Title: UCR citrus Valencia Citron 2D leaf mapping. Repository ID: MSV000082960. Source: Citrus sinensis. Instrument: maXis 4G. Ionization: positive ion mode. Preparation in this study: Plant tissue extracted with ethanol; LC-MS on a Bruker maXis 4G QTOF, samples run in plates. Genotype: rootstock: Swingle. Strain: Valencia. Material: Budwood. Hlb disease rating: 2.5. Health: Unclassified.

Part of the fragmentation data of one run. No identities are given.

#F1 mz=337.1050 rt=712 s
337.1010 100
143.0081 10
279.1600 8
129.0927 8
83.0834 7
186.8841 7
296.0692 7
78.0332 6
296.1578 6
80.9501 5
252.1178 5
321.3130 5
269.0147 5
308.7118 5
303.3068 4
335.1597 4
335.2109 4

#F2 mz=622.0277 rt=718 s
622.0295 100
369.7185 12
619.4031 12
291.9435 11
574.0834 11
537.6577 10
619.6199 10
148.0465 10
619.3663 10
309.9510 9
349.9731 9
369.8400 9
482.9240 9
393.9739 9
78.9653 9
115.9649 8
211.0764 8
216.9265 8

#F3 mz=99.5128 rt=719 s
97.0094 100
88.0046 31
98.0091 18

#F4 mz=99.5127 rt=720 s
97.0114 100
78.9999 20
88.0031 18
94.9432 13

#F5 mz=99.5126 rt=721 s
97.0096 100
88.0004 16
98.0059 14
97.0877 14
74.9390 12

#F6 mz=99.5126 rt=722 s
97.0095 100
88.0043 30
74.9389 28

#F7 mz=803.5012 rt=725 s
799.5255 100
800.5311 34
803.4977 25
335.2584 15
497.3086 14
521.2972 11
801.5367 10
261.2229 9
520.3043 6
498.3153 5
243.0838 5
409.1877 5
499.3228 5
571.2477 4
335.1463 4
189.0066 3
221.0627 3
95.0850 3

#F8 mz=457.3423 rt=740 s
457.3409 100
345.2146 41
233.0907 35
120.9659 31
107.9661 10
294.9440 10
392.1060 9
146.0271 8
342.7506 8
82.9426 8
129.1032 8
251.1175 8
115.9623 7
454.4095 7
98.9845 7
234.0924 7
364.0270 7
184.8809 6

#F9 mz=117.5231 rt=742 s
105.0199 100
112.9564 59

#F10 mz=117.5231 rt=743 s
112.9536 100
94.9457 81

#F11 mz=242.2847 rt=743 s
242.2881 100
107.9683 13
201.8978 9
141.0741 8
182.8944 8
213.0533 8
211.8854 6
239.1167 5
233.9022 4

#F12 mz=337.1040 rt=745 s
337.1059 100
115.9558 13
167.0918 9
305.0834 9
132.9752 8
198.8872 8
262.9707 7
308.9183 7
319.2854 7
168.8640 7
194.9988 7
288.8670 6
211.1108 6
133.0863 6
288.9684 5
81.0678 5
296.3399 4

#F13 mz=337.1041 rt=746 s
337.1068 100
117.9446 9
198.1808 7
86.0565 6
168.9541 6
242.8483 6
298.9222 6
140.0692 6
184.8927 6
277.1063 6
82.9364 5
163.1489 5
92.9838 5
333.0402 4
170.1572 4

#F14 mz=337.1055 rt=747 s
337.1053 100
236.0865 11
199.2100 9
196.0583 8
219.2094 6
253.1176 6
290.8743 6
246.8742 6
268.9596 6
280.8431 5
296.3297 5
190.9004 5
331.0648 5

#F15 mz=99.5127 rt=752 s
97.0098 100
99.5124 61
88.0050 13
97.5147 10
83.0842 9

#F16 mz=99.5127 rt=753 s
97.0092 100
98.0088 17
88.0076 12

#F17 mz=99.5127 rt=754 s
97.0090 100
98.0088 62
88.0058 59
87.8902 24
89.0021 24
96.9766 19

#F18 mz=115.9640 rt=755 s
115.9642 100
74.9364 13

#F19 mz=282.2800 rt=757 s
282.2826 100
279.9030 54
228.8924 26
256.8901 20
261.8966 18
215.0431 14
139.1400 12
202.9097 12
265.2488 12
82.0726 11
238.8764 11
115.9687 10
159.0640 10
115.0536 10
161.9640 10
220.8769 10
240.9656 10
212.2020 9

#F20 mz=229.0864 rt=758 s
229.0890 100
187.0425 19
175.0377 18
214.0671 15
145.9532 14
169.0656 14
204.9884 13
181.9751 11
131.0560 9
168.0578 9
176.0417 8
200.9725 8
165.0758 8
212.1208 8
129.9781 7
188.9768 7
213.0521 7
171.0916 7

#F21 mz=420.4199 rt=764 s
420.4181 100
389.0977 13
165.0354 11
364.3682 10
190.9016 10
194.0403 10
395.2430 10
363.3893 9
252.2691 9
358.1060 9
418.2380 9
322.3570 8
298.0750 8
310.3389 8
407.0194 8
115.0919 7
180.9100 7
270.8706 7

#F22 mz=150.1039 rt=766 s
110.0573 100
121.0758 91
123.9708 87

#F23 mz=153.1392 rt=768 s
153.1406 100
137.1023 11
116.0572 11
113.0681 7
135.9249 6
119.0178 6
125.0794 5

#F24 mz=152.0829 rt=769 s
124.0864 100
121.0761 85
133.9705 70
123.0910 64
110.0553 58
142.9631 48
82.9440 39
93.0319 33

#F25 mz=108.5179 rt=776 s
79.0016 100
106.0172 77
99.9485 69
98.0035 62
97.0085 51

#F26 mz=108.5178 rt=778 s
98.0119 100
79.9339 58

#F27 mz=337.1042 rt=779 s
337.1015 100
107.9669 6
220.9707 5
335.1635 5
335.2582 5
335.2271 5
268.8413 5
151.1106 4
176.0419 4
80.9518 4
239.1655 4
335.4063 3

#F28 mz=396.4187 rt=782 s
396.4196 100
226.9492 16
158.9642 16
90.9762 11
173.0059 9
337.1044 8
95.0872 8
127.0200 6
380.3916 6
107.9656 6
152.9485 6
379.3023 6
135.9269 6
228.0920 6
244.9912 6
394.2302 6
145.0950 5
254.8997 5

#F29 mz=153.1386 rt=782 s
153.1403 100
110.0899 13
126.9515 11
94.0654 10
111.9242 10
111.0546 8
119.9710 7
112.0754 7
124.0844 7

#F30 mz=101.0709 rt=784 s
101.0710 100
98.0066 3
